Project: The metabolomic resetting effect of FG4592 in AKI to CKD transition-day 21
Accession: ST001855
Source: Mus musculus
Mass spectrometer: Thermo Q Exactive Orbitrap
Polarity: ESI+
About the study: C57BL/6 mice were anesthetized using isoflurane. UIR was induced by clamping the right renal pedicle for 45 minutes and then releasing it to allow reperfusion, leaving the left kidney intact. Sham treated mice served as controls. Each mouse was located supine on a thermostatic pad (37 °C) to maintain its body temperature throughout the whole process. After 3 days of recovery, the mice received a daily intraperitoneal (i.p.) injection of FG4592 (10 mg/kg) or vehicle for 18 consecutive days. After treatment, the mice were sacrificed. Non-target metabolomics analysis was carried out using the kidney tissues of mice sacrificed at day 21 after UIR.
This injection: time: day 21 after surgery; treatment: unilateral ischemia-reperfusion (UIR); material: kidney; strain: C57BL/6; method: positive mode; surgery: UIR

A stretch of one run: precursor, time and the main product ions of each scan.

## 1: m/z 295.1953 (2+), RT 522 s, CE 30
| m/z | norm. int. |
| :-: | :-: |
| 102.092 | 100 |
| 206.117 | 62 |
| 149.060 | 59 |
| 123.117 | 53 |
| 302.196 | 37 |
| 406.221 | 25 |
| 62.061 | 16 |
| 295.196 | 16 |
| 234.177 | 13 |
| 81.070 | 12 |
| 84.081 | 8 |
| 207.121 | 7 |
| 105.034 | 7 |
| 441.332 | 7 |
| 407.225 | 6 |
| 150.063 | 6 |
| 103.095 | 5 |
| 124.120 | 5 |
| 128.107 | 5 |
| 234.678 | 5 |
| 424.305 | 5 |
| 166.086 | 5 |
| 303.199 | 4 |
| 284.185 | 2 |

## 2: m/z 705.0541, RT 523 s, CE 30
| m/z | norm. int. |
| :-: | :-: |
| 604.886 | 100 |
| 669.405 | 97 |
| 668.905 | 89 |
| 630.320 | 34 |
| 604.389 | 29 |
| 453.804 | 28 |
| 401.163 | 27 |
| 605.389 | 20 |
| 516.125 | 18 |
| 560.869 | 18 |
| 589.673 | 18 |
| 542.539 | 16 |
| 421.343 | 16 |

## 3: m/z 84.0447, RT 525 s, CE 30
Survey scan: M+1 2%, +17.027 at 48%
| m/z | norm. int. |
| :-: | :-: |
| 84.045 | 100 |
| 56.050 | 19 |
| 55.055 | 1 |
| 57.034 | 1 |

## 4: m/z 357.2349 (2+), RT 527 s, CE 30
| m/z | norm. int. |
| :-: | :-: |
| 89.060 | 100 |
| 133.086 | 67 |
| 102.068 | 18 |
| 177.112 | 16 |
| 80.055 | 14 |
| 124.081 | 11 |
| 146.094 | 6 |
| 87.044 | 4 |
| 155.099 | 4 |
| 107.071 | 4 |
| 73.029 | 3 |
| 130.086 | 3 |
| 216.522 | 2 |
| 102.569 | 2 |
| 90.064 | 2 |

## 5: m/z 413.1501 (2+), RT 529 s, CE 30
| m/z | norm. int. |
| :-: | :-: |
| 122.027 | 100 |
| 274.120 | 79 |
| 239.117 | 69 |
| 253.115 | 68 |
| 260.123 | 51 |
| 583.257 | 36 |
| 274.622 | 25 |
| 283.125 | 25 |
| 584.258 | 20 |
| 262.120 | 18 |
| 239.619 | 18 |
| 246.126 | 18 |
| 253.617 | 17 |
| 260.623 | 15 |
| 76.022 | 8 |
| 269.128 | 8 |
| 568.230 | 6 |
| 231.604 | 6 |
| 246.627 | 6 |
| 105.001 | 6 |
| 565.244 | 4 |
| 525.244 | 4 |
| 86.859 | 4 |
| 92.676 | 4 |
| 470.926 | 4 |
| 178.665 | 4 |
| 84.468 | 3 |
| 88.420 | 3 |

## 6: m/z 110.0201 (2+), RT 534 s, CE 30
| m/z | norm. int. |
| :-: | :-: |
| 87.004 | 100 |
| 96.010 | 26 |
| 113.964 | 21 |
| 131.974 | 20 |
| 98.512 | 15 |
| 87.506 | 5 |
| 69.070 | 5 |
| 94.012 | 4 |
| 77.999 | 4 |
| 97.010 | 3 |
| 86.007 | 3 |
| 82.066 | 3 |
| 154.990 | 2 |
| 88.004 | 2 |
| 55.055 | 2 |

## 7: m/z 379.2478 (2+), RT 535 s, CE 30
| m/z | norm. int. |
| :-: | :-: |
| 89.060 | 100 |
| 133.086 | 55 |
| 102.068 | 20 |
| 80.055 | 17 |
| 177.112 | 13 |
| 87.044 | 8 |
| 124.081 | 7 |
| 146.093 | 6 |
| 155.099 | 5 |
| 73.029 | 5 |
| 107.070 | 3 |
| 92.673 | 3 |
| 90.063 | 2 |

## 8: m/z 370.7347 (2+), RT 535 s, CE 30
| m/z | norm. int. |
| :-: | :-: |
| 89.060 | 100 |
| 133.086 | 56 |
| 80.055 | 26 |
| 177.112 | 8 |
| 91.058 | 7 |
| 73.029 | 7 |
| 102.068 | 6 |
| 87.044 | 6 |
| 111.073 | 5 |
| 124.080 | 5 |
| 189.069 | 4 |
| 112.304 | 4 |
| 73.065 | 3 |
| 63.466 | 3 |
| 87.542 | 3 |
| 123.117 | 3 |
| 71.923 | 3 |
| 56.515 | 3 |
| 52.445 | 3 |
| 57.060 | 3 |

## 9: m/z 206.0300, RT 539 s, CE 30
| m/z | norm. int. |
| :-: | :-: |
| 149.023 | 100 |
| 57.071 | 44 |
| 150.026 | 15 |
| 146.027 | 6 |
| 206.029 | 3 |
| 85.011 | 3 |
| 58.074 | 3 |
| 100.022 | 3 |
| 120.081 | 3 |
| 167.034 | 2 |

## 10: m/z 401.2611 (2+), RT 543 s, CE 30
| m/z | norm. int. |
| :-: | :-: |
| 89.060 | 100 |
| 133.086 | 59 |
| 102.068 | 17 |
| 177.112 | 13 |
| 80.055 | 12 |
| 124.081 | 9 |
| 87.044 | 8 |
| 107.070 | 6 |
| 155.099 | 5 |
| 73.029 | 3 |
| 146.094 | 2 |

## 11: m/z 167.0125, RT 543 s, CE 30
| m/z | norm. int. |
| :-: | :-: |
| 120.081 | 100 |
| 84.960 | 31 |
| 149.023 | 21 |
| 121.084 | 14 |
| 102.970 | 9 |
| 120.981 | 5 |
| 143.997 | 5 |
| 142.967 | 4 |
| 88.022 | 4 |
| 131.049 | 3 |
| 126.055 | 3 |
| 125.964 | 3 |
| 149.060 | 2 |
| 125.986 | 2 |
| 127.039 | 2 |
| 103.054 | 2 |
| 124.050 | 2 |
| 149.071 | 2 |
| 143.975 | 2 |

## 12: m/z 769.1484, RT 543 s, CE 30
| m/z | norm. int. |
| :-: | :-: |
| 668.904 | 100 |
| 732.951 | 79 |
| 733.456 | 55 |
| 604.385 | 54 |
| 669.415 | 31 |
| 401.168 | 31 |
| 733.957 | 28 |
| 752.514 | 24 |
| 736.736 | 20 |
| 765.406 | 19 |
| 676.871 | 18 |
| 660.397 | 17 |
| 561.371 | 17 |
| 604.888 | 17 |
| 750.512 | 16 |
| 613.437 | 16 |
| 474.761 | 15 |
| 767.390 | 15 |
